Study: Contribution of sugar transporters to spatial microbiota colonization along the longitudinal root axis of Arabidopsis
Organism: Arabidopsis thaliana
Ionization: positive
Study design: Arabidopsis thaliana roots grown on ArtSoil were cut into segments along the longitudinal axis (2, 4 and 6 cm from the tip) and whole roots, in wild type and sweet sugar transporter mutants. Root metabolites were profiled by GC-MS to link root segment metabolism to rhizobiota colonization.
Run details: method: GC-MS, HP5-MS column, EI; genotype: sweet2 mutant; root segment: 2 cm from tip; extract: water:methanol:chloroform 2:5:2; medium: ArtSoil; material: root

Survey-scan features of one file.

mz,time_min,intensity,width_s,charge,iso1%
132.0,14.75,7.2e3,2,-,-
302.1,14.75,6.9e3,2,-,-
333.1,14.75,6.7e3,2,-,-
256.1,14.75,6.4e3,2,-,-
270.1,14.75,6.2e3,2,-,-
235.1,14.75,6.0e3,2,-,-
268.1,14.75,5.3e3,2,-,-
87.0,14.75,5.3e3,2,-,-
345.1,14.75,5.2e3,2,-,-
113.0,14.75,5.1e3,3,-,-
260.1,14.75,4.6e3,2,-,-
228.1,14.75,4.6e3,2,-,-
304.1,14.75,4.2e3,2,-,-
334.1,14.75,4.0e3,2,-,-
170.0,14.75,4.0e3,2,-,-
214.0,14.75,4.0e3,2,-,-
88.0,14.75,3.9e3,2,-,-
66.9,14.75,3.8e3,3,-,-
240.1,14.75,3.6e3,2,-,-
84.0,14.75,3.5e3,3,-,-
141.0,14.75,3.4e3,2,-,-
200.0,14.75,3.4e3,2,-,-
178.0,14.75,3.4e3,2,-,-
261.1,14.75,3.0e3,2,-,-
432.1,14.75,3.0e3,2,-,-
290.1,14.75,2.8e3,2,-,-
168.0,14.75,2.8e3,2,-,-
257.0,14.75,2.7e3,2,-,-
433.2,14.75,2.7e3,3,-,-
271.0,14.75,2.6e3,2,-,-
176.0,14.75,2.6e3,2,-,-
342.1,14.75,2.2e3,2,-,-
346.1,14.75,2.2e3,3,-,-
198.0,14.75,2.2e3,2,-,-
154.0,14.75,2.2e3,2,-,-
286.1,14.75,2.1e3,2,-,-
328.1,14.75,2.0e3,2,-,-
98.0,14.75,2.0e3,3,-,-
140.0,14.75,2.0e3,2,-,-
185.0,14.75,2.0e3,2,-,-
434.2,14.75,1.8e3,2,-,-
258.0,14.75,1.8e3,2,-,-
180.0,14.75,1.7e3,2,-,-
81.0,14.75,1.7e3,4,-,-
347.1,14.75,1.5e3,2,-,-
177.0,14.75,1.4e4,2,-,-
203.1,14.75,1.3e4,2,-,-
343.1,14.75,1.0e4,2,-,-
466.3,14.75,9.2e3,2,1,37
116.0,14.75,8.5e3,2,-,-
464.2,14.75,7.7e3,2,1,44
247.1,14.75,7.2e3,2,-,-
222.1,14.75,6.2e3,2,-,-
242.1,14.75,5.2e3,2,-,-
188.1,14.75,4.9e3,3,-,-
169.1,14.75,4.8e3,2,-,-
390.2,14.75,4.8e3,2,1,39
259.1,14.75,4.1e3,2,-,-
330.1,14.75,3.8e3,2,-,-
86.0,14.75,3.7e3,3,-,-
209.0,14.75,3.5e3,2,-,-
151.0,14.75,3.5e3,2,-,-
448.2,14.75,3.4e3,2,-,-
61.0,14.75,3.1e3,3,-,-
554.3,14.75,2.9e3,2,1,39
422.2,14.75,2.9e3,2,1,43
223.0,14.75,2.8e3,2,-,-
248.1,14.75,2.7e3,2,-,-
359.1,14.75,2.7e3,2,-,-
316.1,14.75,2.7e3,2,-,-
196.0,14.75,2.5e3,2,-,-
389.1,14.75,2.5e3,2,-,-
449.2,14.75,2.3e3,2,-,-
152.0,14.75,2.3e3,2,-,-
480.2,14.75,2.1e3,1,1,48
112.0,14.75,2.0e3,2,-,-
179.0,14.75,1.8e3,2,-,-
335.1,14.75,1.8e3,2,-,-
393.1,14.75,1.7e3,2,-,-
350.1,14.75,1.6e3,2,-,-
420.2,14.75,1.6e3,2,-,-
336.1,14.76,2.9e3,2,-,-
313.2,14.80,1.8e3,2,-,-
174.1,14.80,1.3e4,2,-,-
317.2,14.80,7.6e3,2,-,-
156.1,14.80,7.3e3,2,-,-
200.1,14.80,1.7e3,2,-,-
188.1,14.81,5.2e3,2,-,-
318.2,14.81,3.0e3,2,-,-
518.3,14.81,2.8e3,2,1,54
140.0,14.81,2.5e3,2,-,-
428.2,14.81,1.8e3,2,-,-
273.1,14.81,1.8e3,2,-,-
254.1,14.82,2.4e3,2,-,-
154.1,14.82,5.8e3,2,-,-
303.1,14.82,2.0e3,2,-,-
389.1,14.86,1.9e3,2,-,-
242.0,14.86,2.3e3,2,-,-
145.0,14.87,1.9e3,4,-,-
299.2,14.88,6.1e3,2,-,-
